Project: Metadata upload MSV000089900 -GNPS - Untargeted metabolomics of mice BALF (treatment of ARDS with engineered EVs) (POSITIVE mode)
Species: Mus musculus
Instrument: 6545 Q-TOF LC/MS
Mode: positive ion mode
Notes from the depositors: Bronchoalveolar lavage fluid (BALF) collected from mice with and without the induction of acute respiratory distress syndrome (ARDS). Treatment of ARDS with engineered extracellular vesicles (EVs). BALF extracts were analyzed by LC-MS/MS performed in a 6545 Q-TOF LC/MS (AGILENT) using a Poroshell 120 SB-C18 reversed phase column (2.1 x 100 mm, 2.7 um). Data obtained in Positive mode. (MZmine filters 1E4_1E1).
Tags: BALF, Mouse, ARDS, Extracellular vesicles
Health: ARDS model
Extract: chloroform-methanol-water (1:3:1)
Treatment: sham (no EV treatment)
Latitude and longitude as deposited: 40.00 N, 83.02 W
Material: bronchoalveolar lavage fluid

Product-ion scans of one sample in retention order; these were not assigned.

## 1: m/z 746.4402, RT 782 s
89.0576 [12]
188.1020 [15]
254.1419 [15]
444.4708 [12]
599.8834 [19]
726.0996 [17]
726.7550 [10]
741.0856 [9]
744.0143 [18]
746.4393 [999]

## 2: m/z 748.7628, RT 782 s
590.9645 [10]
723.0576 [16]
724.4838 [16]
741.1153 [16]
743.3331 [16]
743.6956 [16]
745.5424 [19]
746.4477 [16]
746.6756 [19]
748.7643 [999]

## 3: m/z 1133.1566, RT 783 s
1072.4188 [5]
1130.7415 [14]
1133.1567 [999]

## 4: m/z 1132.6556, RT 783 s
1050.8086 [13]
1085.6216 [13]
1125.6383 [12]
1128.4928 [14]
1131.0475 [14]
1132.6548 [999]

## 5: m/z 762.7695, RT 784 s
608.6449 [15]
622.9823 [18]
651.2985 [17]
693.0362 [18]
741.7747 [15]
750.9792 [19]
756.9767 [10]
757.5195 [11]
759.9072 [20]
762.7707 [999]

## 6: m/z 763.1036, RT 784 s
654.8770 [13]
736.6927 [13]
741.4253 [10]
747.3784 [11]
748.4178 [11]
753.2816 [13]
759.9860 [14]
761.2597 [13]
761.4986 [13]
763.1040 [999]

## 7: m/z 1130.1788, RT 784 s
134.0904 [8]
220.1248 [6]
748.4272 [13]
1009.8036 [21]
1100.1401 [10]
1127.4371 [7]
1128.3335 [21]
1130.1759 [999]

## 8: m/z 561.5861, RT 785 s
73.0291 [12]
89.0613 [12]
133.0832 [13]
254.1419 [11]
369.7085 [13]
375.2267 [11]
449.2745 [17]
527.2792 [11]
549.3530 [18]
561.5869 [999]

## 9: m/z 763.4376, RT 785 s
613.8451 [18]
699.3901 [11]
756.0904 [12]
758.7230 [18]
759.6053 [17]
759.7337 [19]
760.9152 [17]
761.6520 [18]
761.9186 [10]
763.4375 [999]

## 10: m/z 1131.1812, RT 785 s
232.1285 [9]
659.4760 [9]
745.4229 [7]
917.8159 [27]
929.7563 [8]
960.2526 [8]
960.3611 [25]
1128.6819 [7]
1131.1808 [999]

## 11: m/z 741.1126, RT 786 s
177.1110 [42]
665.5828 [32]
685.4690 [33]
716.7048 [33]
722.6799 [32]
731.4052 [32]
738.3395 [33]
738.4288 [42]
739.5775 [32]
741.1118 [999]

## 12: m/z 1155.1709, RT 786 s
966.0418 [7]
1155.1700 [999]
